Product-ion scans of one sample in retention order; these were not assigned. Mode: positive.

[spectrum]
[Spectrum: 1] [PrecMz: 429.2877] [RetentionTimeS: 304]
# m/e	RelativeIntensity
131.086	89
133.062	80
133.102	118
143.015	169
161.003	77
173.079	57
177.159	64
187.055	89
192.186	172
198.130	70
213.028	64
285.219	51
287.360	125
291.162	89
295.258	67
312.163	73
315.216	86
325.260	67
367.123	57
376.952	51
387.240	57
391.980	61
393.141	89
402.130	99
405.157	67
406.112	54
409.499	93
413.145	83
414.165	80
425.131	64
426.178	67
427.234	70
427.291	57
429.282	1000

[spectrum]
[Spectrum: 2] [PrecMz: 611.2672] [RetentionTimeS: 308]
# m/e	RelativeIntensity
123.083	127
131.069	89
175.098	104
180.060	76
187.149	190
193.054	225
210.112	79
229.153	89
237.073	76
244.065	79
244.154	120
247.135	142
261.236	120
273.189	76
296.049	104
299.143	76
331.169	117
341.070	89
342.025	101
354.948	95
385.098	117
389.183	85
393.931	123
400.172	79
443.194	76
467.174	95
469.768	111
470.223	79
479.038	85
491.229	139
552.241	76
563.323	82
577.139	231
589.127	89
608.323	108
611.268	1000

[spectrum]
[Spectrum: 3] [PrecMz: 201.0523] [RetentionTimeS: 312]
# m/e	RelativeIntensity
153.956	72
155.050	521
158.959	66
174.020	52
176.978	79
181.037	121
183.042	1000
184.024	62
184.170	92
201.054	728

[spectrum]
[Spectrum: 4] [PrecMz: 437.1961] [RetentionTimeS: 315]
# m/e	RelativeIntensity
81.065	45
98.984	58
99.041	66
155.904	56
162.986	45
167.028	41
169.036	93
174.026	45
196.023	58
203.047	62
227.055	66
275.182	56
299.025	49
343.158	78
355.119	58
357.150	82
371.088	64
374.128	66
377.219	68
387.086	41
390.100	43
391.139	80
395.079	45
401.152	49
409.175	64
412.122	311
414.163	52
417.337	72
418.319	43
425.182	78
430.165	76
432.165	47
434.657	64
435.218	47
435.271	47
437.195	1000

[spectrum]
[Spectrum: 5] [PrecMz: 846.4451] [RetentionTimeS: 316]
# m/e	RelativeIntensity
119.086	843
129.054	55
131.064	69
135.080	291
136.086	65
177.105	95
178.116	79
195.029	58
201.052	60
205.124	58
216.186	58
221.113	74
240.912	76
243.154	88
265.190	55
281.140	155
287.190	79
321.100	81
353.167	55
374.217	65
401.235	60
415.096	62
415.209	1000
416.206	263
417.208	58
429.269	69
431.267	62
432.237	272
433.246	58
437.192	573
466.153	55
507.269	62
525.275	79
785.366	58
834.390	58
844.532	67

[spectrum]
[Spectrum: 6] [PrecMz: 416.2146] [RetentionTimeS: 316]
# m/e	RelativeIntensity
83.048	36
107.082	33
109.093	22
119.084	1000
120.088	104
133.062	22
135.080	166
319.093	20
357.150	22
414.257	22
416.212	33

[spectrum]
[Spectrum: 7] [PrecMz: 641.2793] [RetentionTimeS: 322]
# m/e	RelativeIntensity
85.104	89
102.069	96
120.100	71
128.062	75
133.099	71
171.118	55
197.142	59
199.144	312
200.155	107
255.177	64
313.266	75
325.225	57
330.217	64
332.212	93
343.163	75
369.215	93
383.250	77
399.178	59
401.208	57
402.207	68
459.223	93
461.254	73
465.250	80
538.287	77
579.269	159
580.275	96
581.256	260
581.299	109
583.188	59
583.244	68
602.327	80
621.465	57
638.694	68
639.222	59
639.304	1000
641.285	554

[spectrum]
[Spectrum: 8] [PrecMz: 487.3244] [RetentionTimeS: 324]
# m/e	RelativeIntensity
85.065	68
121.099	90
141.061	63
147.093	70
165.094	63
173.083	57
175.150	81
187.051	57
187.150	144
193.160	105
201.160	59
215.191	79
231.173	68
247.165	98
258.986	66
291.192	129
293.203	107
322.167	79
341.212	55
353.230	81
358.162	72
368.214	55
371.314	74
383.096	59
403.129	96
413.251	241
414.248	57
421.135	88
423.169	55
426.119	66
427.251	96
442.180	63
444.148	90
460.204	88
485.292	77
487.320	1000

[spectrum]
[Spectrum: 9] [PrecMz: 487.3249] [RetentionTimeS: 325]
# m/e	RelativeIntensity
93.069	68
95.084	106
118.071	68
125.098	74
147.113	115
158.021	71
165.084	68
175.145	121
177.089	76
213.059	74
220.986	82
233.203	103
238.189	76
247.170	74
249.177	76
277.004	76
279.051	71
297.252	94
310.016	82
337.035	68
337.109	76
367.105	85
385.100	76
403.118	126
405.167	76
413.253	171
420.181	121
421.126	85
423.199	118
424.237	82
426.141	182
437.191	118
441.817	100
470.354	71
485.320	74
487.321	1000

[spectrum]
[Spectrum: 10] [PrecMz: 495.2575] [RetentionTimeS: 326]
# m/e	RelativeIntensity
89.057	50
106.071	45
134.098	45
138.089	53
165.093	60
175.146	139
176.149	63
177.016	51
235.126	51
255.174	53
309.278	51
312.070	46
317.199	58
321.978	46
353.184	68
355.204	103
357.142	61
362.082	63
370.143	55
375.213	113
376.225	53
377.192	53
385.165	46
399.235	48
405.163	81
411.153	46
415.235	50
419.185	85
435.234	209
436.236	76
437.216	91
442.200	50
471.183	90
489.191	99
493.234	129
495.260	1000

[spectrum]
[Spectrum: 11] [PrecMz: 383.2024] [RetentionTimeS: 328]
# m/e	RelativeIntensity
97.096	60
156.082	146
177.120	116
235.170	48
263.163	69
264.916	69
285.247	78
321.163	93
323.217	60
341.248	78
365.202	131
365.293	57
381.253	93
383.207	1000

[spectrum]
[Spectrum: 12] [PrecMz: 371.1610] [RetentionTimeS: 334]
# m/e	RelativeIntensity
111.117	109
117.986	119
143.107	68
173.079	89
186.226	116
190.055	75
215.190	99
247.147	58
303.025	55
308.311	113
309.146	78
327.192	72
327.894	136
328.208	75
348.986	109
352.227	58
353.217	72
355.072	65
355.226	55
369.310	78
371.161	1000

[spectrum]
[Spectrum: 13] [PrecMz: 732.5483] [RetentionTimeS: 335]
# m/e	RelativeIntensity
89.060	339
91.053	215
117.092	421
131.066	215
169.099	248
177.109	248
193.044	248
193.106	207
247.155	248
251.176	231
256.139	207
293.187	339
297.179	364
300.288	314
302.157	405
362.957	397
389.262	223
419.186	364
425.291	240
465.344	256
487.324	248
496.164	331
524.838	306
528.143	248
537.095	273
595.981	264
611.319	231
626.877	215
649.388	256
657.311	413
658.340	231
684.307	273
695.376	355
715.522	554
729.315	215
732.553	1000

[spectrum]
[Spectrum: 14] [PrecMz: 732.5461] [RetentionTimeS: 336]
# m/e	RelativeIntensity
79.056	151
99.082	125
117.091	263
131.072	181
141.070	116
166.091	129
175.131	345
203.132	129
211.017	147
233.174	172
235.094	172
240.185	194
245.149	129
255.146	116
264.240	108
350.164	125
371.158	116
384.145	138
406.393	159
421.193	121
423.162	147
487.234	112
492.156	138
598.638	134
645.302	112
658.307	138
659.383	142
686.565	134
692.891	125
709.801	129
715.523	310
717.535	112
729.322	302
730.056	129
730.907	112
732.552	1000

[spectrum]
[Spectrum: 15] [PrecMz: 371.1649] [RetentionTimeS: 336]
# m/e	RelativeIntensity
148.118	63
161.076	66
167.101	51
183.137	78
189.130	46
205.102	51
249.186	61
259.200	102
329.092	66
346.204	87
347.195	44
353.196	78
355.295	85
358.005	39
368.277	39
369.276	61
371.160	1000

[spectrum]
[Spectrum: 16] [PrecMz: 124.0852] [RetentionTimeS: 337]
# m/e	RelativeIntensity
83.061	122
113.964	54
124.085	1000

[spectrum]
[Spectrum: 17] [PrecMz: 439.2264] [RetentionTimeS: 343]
# m/e	RelativeIntensity
95.081	55
97.103	50
131.084	57
149.090	61
175.151	61
177.167	138
183.022	57
189.058	48
193.045	81
198.989	59
219.133	46
225.013	48
237.181	50
259.169	41
259.208	59
267.035	50
269.048	57
269.124	50
311.220	79
317.163	41
317.204	122
319.192	146
320.188	127
321.189	41
334.226	46
372.163	72
377.291	55
378.234	44
379.209	323
380.217	85
422.219	48
423.330	61
435.157	52
437.184	52
437.244	172
439.228	1000

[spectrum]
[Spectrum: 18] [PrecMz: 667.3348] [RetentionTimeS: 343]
# m/e	RelativeIntensity
81.068	75
107.084	95
115.048	92
117.091	87
119.082	85
131.083	107
133.097	82
137.098	77
145.098	107
153.119	102
157.100	97
177.107	130
185.129	77
208.115	87
215.118	77
229.164	75
240.185	92
250.187	75
287.209	95
345.146	82
381.160	87
429.219	175
550.280	115
559.311	100
572.257	100
589.316	102
591.178	87
607.304	456
608.323	85
609.282	287
610.297	172
632.311	85
664.360	127
665.328	120
665.389	77
667.332	1000

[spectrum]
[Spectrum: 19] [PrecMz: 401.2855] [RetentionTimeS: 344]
# m/e	RelativeIntensity
114.011	70
133.086	85
142.937	102
147.119	61
181.157	67
216.134	61
229.141	96
241.126	64
339.157	47
342.232	76
357.179	79
381.277	47
399.134	61
399.248	67
399.314	79
401.285	1000

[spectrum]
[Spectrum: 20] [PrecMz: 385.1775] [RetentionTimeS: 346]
# m/e	RelativeIntensity
81.069	48
112.033	81
113.023	88
119.086	48
125.106	55
135.116	72
141.035	67
151.152	79
177.094	67
191.139	48
222.973	50
225.121	74
231.206	50
255.216	55
257.222	76
360.218	81
361.074	55
361.225	93
362.990	53
366.350	41
371.228	67
379.130	45
383.148	43
383.210	41
383.271	48
383.352	100
385.179	1000

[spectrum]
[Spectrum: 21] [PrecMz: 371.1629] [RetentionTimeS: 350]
# m/e	RelativeIntensity
98.077	33
101.110	71
109.102	35
113.061	53
129.032	35
170.107	40
172.012	47
200.157	35
270.934	31
294.160	46
297.210	35
311.165	29
328.198	60
329.182	46
346.205	46
358.267	31
369.149	42
369.185	49
369.312	31
371.159	1000

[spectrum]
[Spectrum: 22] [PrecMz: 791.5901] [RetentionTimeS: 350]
# m/e	RelativeIntensity
117.089	386
120.093	428
123.075	314
125.094	314
134.079	343
145.036	357
155.106	514
175.132	1000
232.972	472
280.103	386
283.278	400
313.164	472
372.172	329
401.081	414
406.967	329
437.184	414
440.148	329
453.284	371
473.260	357
485.191	428
637.115	371
669.367	400
672.675	329
673.477	629
691.583	343
693.516	400
694.492	629
697.451	400
725.390	428
726.370	343
743.335	329
745.340	343
768.704	443
773.562	329
789.443	500
789.688	586

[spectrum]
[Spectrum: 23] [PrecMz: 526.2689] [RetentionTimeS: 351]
# m/e	RelativeIntensity
83.084	184
109.104	174
115.077	130
119.087	127
147.113	271
173.121	94
175.149	90
203.177	254
263.201	87
285.177	107
291.120	90
310.021	87
314.046	107
343.226	97
345.199	849
346.203	171
349.172	90
353.207	100
371.224	110
393.141	97
403.242	171
405.219	923
411.164	227
449.156	120
463.268	100
464.281	160
465.246	887
466.263	224
483.172	120
501.165	107
511.382	167
516.358	94
523.247	160
523.288	796
524.302	227
526.270	1000

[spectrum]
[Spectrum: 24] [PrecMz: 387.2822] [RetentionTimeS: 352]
# m/e	RelativeIntensity
85.097	65
95.046	63
117.089	207
118.095	67
135.115	70
161.130	63
175.135	65
193.151	67
210.153	44
215.146	42
233.087	67
259.168	42
333.268	37
347.120	56
349.177	63
364.216	74
385.176	1000
385.265	47
385.336	40

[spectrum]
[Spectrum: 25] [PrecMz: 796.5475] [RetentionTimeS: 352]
# m/e	RelativeIntensity
87.045	37
89.060	32
117.088	26
133.082	47
177.104	35
185.080	26
195.100	27
197.984	25
271.155	25
313.269	69
332.241	34
333.201	56
342.114	27
385.192	25
424.242	33
432.253	27
436.277	37
437.205	26
451.207	31
454.299	28
476.263	57
538.525	30
661.398	27
714.890	28
715.919	33
757.392	37
763.450	45
772.705	51
787.452	27
790.468	34
792.457	66
792.962	37
793.501	31
794.185	31
794.555	42
796.548	1000

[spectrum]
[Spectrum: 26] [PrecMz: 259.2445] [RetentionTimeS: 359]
# m/e	RelativeIntensity
90.053	83
177.126	92
212.236	275
217.101	83
230.143	67
230.178	108
230.246	1000
231.031	75
231.257	254
240.229	621
241.229	146
257.306	75

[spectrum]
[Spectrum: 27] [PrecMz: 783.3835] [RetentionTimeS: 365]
# m/e	RelativeIntensity
95.082	107
120.057	78
121.104	78
133.087	163
135.119	81
145.105	74
165.091	72
177.112	126
197.125	72
199.148	87
209.131	81
254.138	72
327.135	76
421.275	94
423.247	74
484.276	107
523.341	74
601.333	74
604.317	78
619.017	72
661.354	91
663.341	159
667.720	70
686.188	76
693.395	81
719.353	91
721.378	85
722.376	120
723.356	177
724.366	85
755.439	83
779.385	131
779.476	100
780.352	70
781.413	333
783.379	1000

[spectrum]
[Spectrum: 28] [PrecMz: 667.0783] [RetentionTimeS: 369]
# m/e	RelativeIntensity
85.100	265
89.058	236
115.074	98
121.062	138
124.080	107
133.084	571
144.074	167
161.124	147
166.096	110
177.111	564
188.100	264
190.120	102
210.116	253
221.134	103
222.140	136
228.808	109
232.126	153
235.813	110
247.206	198
254.148	122
291.223	178
292.234	100
301.841	155
329.874	124
335.257	98
375.201	121
407.206	165
496.252	133
659.747	126
660.087	314
661.401	228
661.733	245
664.114	148
664.370	121
665.428	505
667.076	1000

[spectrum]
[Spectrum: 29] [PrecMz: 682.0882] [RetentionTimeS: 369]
# m/e	RelativeIntensity
85.101	131
87.043	186
89.058	733
124.081	195
133.085	1000
144.077	146
147.083	186
155.093	216
166.091	184
175.096	172
177.112	591
178.118	119
211.111	129
221.137	278
232.139	189
247.205	206
265.165	169
287.147	119
297.241	112
309.189	123
311.212	136
317.248	138
330.729	148
337.199	123
359.226	159
377.239	131
407.210	127
449.249	112
451.231	275
495.250	121
613.347	127
674.433	133
678.454	138
680.096	360
680.432	665
682.088	894

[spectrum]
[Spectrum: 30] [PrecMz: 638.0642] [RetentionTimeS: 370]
# m/e	RelativeIntensity
85.100	463
87.042	155
89.058	925
102.066	221
117.090	215
127.145	106
133.084	1000
144.077	356
146.100	126
147.083	133
166.089	110
177.112	668
188.099	183
210.116	219
221.135	342
243.151	217
247.204	288
254.142	107
265.168	162
291.234	269
347.209	109
399.250	115
407.203	171
451.229	326
495.254	240
630.394	235
630.730	129
632.046	135
632.375	147
636.070	353
636.416	318
638.059	894

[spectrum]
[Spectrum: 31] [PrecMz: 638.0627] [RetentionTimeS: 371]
# m/e	RelativeIntensity
85.100	309
89.059	980
90.063	120
102.066	104
117.091	140
121.064	283
124.081	234
127.144	125
133.084	979
144.077	225
166.090	195
175.093	111
177.110	709
188.102	263
209.113	143
210.116	141
221.139	355
254.139	121
265.165	150
291.230	257
292.230	115
331.173	113
333.217	136
355.231	132
407.207	244
451.228	284
523.275	125
551.297	104
630.401	270
630.731	198
632.041	130
632.396	233
636.077	443
636.408	458
638.060	1000

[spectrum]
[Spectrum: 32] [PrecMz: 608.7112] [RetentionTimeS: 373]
# m/e	RelativeIntensity
85.100	182
87.041	148
89.058	689
102.067	181
121.062	278
127.147	183
133.086	999
144.077	238
165.089	206
166.088	394
175.095	221
177.112	659
188.103	192
199.121	161
210.113	302
221.136	270
229.195	371
232.128	285
243.152	179
247.206	443
254.140	181
265.166	166
276.156	201
291.233	401
311.200	165
333.212	163
407.199	251
451.228	341
495.258	361
551.293	174
601.372	184
602.704	207
606.722	233
607.058	306
608.709	1000

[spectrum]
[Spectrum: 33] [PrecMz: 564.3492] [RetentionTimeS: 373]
# m/e	RelativeIntensity
85.100	618
89.058	956
102.065	113
121.063	297
124.078	211
127.147	243
131.067	130
133.084	1000
144.077	209
147.078	121
155.098	181
165.090	173
166.088	237
175.095	108
177.110	718
188.103	203
199.124	113
210.115	228
221.138	181
232.130	209
247.203	293
254.144	116
265.163	130
289.188	132
291.230	246
311.199	127
333.216	203
407.206	195
451.229	251
495.253	123
557.019	185
558.672	195
559.005	164
564.352	379

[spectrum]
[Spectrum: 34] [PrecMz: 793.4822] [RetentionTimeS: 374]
# m/e	RelativeIntensity
85.100	21
87.043	54
89.058	165
117.089	22
121.062	20
124.080	34
127.147	23
131.068	49
133.085	168
144.076	31
165.089	42
166.087	30
175.095	22
177.111	135
178.116	40
221.136	68
243.118	19
243.149	47
247.202	56
265.163	43
287.149	22
291.228	104
292.234	32
309.188	27
317.243	29
353.217	22
451.230	21
782.489	57
782.986	45
789.453	24
789.524	43
790.032	27
790.459	36
791.000	735
791.500	845
793.477	1000

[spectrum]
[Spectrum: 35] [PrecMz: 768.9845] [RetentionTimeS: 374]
# m/e	RelativeIntensity
87.042	81
89.058	437
117.090	110
121.063	114
124.078	60
127.144	46
133.085	617
144.077	80
155.098	55
165.089	54
166.092	91
175.093	75
177.111	236
199.124	48
221.137	79
243.152	81
247.206	150
248.209	49
265.166	121
291.231	208
292.231	53
309.195	72
317.246	50
335.248	41
353.211	47
407.202	58
451.237	52
495.253	102
728.407	46
757.987	70
758.501	95
760.471	60
761.464	55
766.509	478
767.010	419
768.988	1000

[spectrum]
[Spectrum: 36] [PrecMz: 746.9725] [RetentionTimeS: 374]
# m/e	RelativeIntensity
85.101	50
87.043	79
89.058	173
117.088	41
121.064	50
131.068	32
133.084	306
155.098	32
165.090	32
166.091	26
175.092	35
177.111	213
199.124	70
209.118	25
219.120	25
221.138	130
243.151	67
247.204	109
254.147	25
265.165	96
291.229	100
309.192	29
335.259	53
353.214	21
407.204	23
451.226	57
495.257	31
735.984	37
736.480	45
736.985	35
738.461	58
738.963	57
739.467	25
744.494	289
744.993	294
746.973	1000

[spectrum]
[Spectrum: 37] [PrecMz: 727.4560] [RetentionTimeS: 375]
# m/e	RelativeIntensity
85.099	70
87.043	32
89.058	250
102.066	57
117.090	32
121.064	88
124.080	58
127.147	36
131.068	62
133.084	314
165.089	95
166.089	59
175.093	42
177.110	155
199.122	54
209.123	31
221.135	92
232.126	32
243.152	68
247.205	130
265.163	65
287.178	37
291.230	68
292.236	48
309.189	43
407.201	55
451.233	35
664.387	33
716.444	103
716.948	79
717.457	32
723.507	59
724.436	32
724.493	88
724.960	1000
725.460	772

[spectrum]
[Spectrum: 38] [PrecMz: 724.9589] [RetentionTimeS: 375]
# m/e	RelativeIntensity
85.100	68
87.043	41
89.058	278
90.062	35
102.067	34
121.064	106
127.145	31
131.069	68
133.085	391
144.078	71
147.079	49
165.089	55
175.095	52
177.109	239
178.116	33
188.102	32
199.125	58
221.138	125
243.153	37
247.203	137
248.210	31
255.151	33
265.161	48
291.230	135
292.232	56
363.182	33
407.202	49
451.231	69
463.249	33
495.257	28
713.965	69
716.447	79
716.949	76
722.483	294
722.988	337
724.960	1000

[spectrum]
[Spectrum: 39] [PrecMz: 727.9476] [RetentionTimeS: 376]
# m/e	RelativeIntensity
85.100	24
87.041	51
89.059	207
117.089	27
121.063	65
124.081	30
131.069	33
133.085	244
144.075	51
146.095	24
147.080	40
155.099	36
165.088	52
166.091	34
177.110	132
188.106	23
199.123	30
221.137	84
225.129	30
243.152	64
247.204	109
265.162	65
271.149	29
291.232	65
335.259	24
407.202	46
451.233	38
495.266	31
716.446	38
716.951	68
717.444	31
724.497	26
724.957	584
725.462	693
725.963	282
727.940	1000

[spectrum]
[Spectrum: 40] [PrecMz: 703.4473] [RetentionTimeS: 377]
# m/e	RelativeIntensity
85.100	54
87.045	65
89.059	409
102.066	60
121.063	104
124.078	59
133.084	534
144.077	51
165.090	95
166.088	56
175.095	43
177.109	219
199.126	103
209.114	46
210.117	74
221.138	120
227.199	88
243.148	63
247.205	240
248.207	69
265.159	112
291.231	133
335.252	51
363.172	65
407.205	97
451.226	77
495.258	73
691.955	99
692.464	65
694.436	122
694.933	121
700.472	299
700.969	282
701.402	49
701.474	117
703.448	1000

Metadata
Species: Homo sapiens
MS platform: maXis impact HD
Method: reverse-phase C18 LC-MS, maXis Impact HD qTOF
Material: stool (fecal swab)
Extract: 90% ethanol-water
Study: American Gut Phase 1 - Metabolomics
Keywords: human, stool, fecal, metabolome
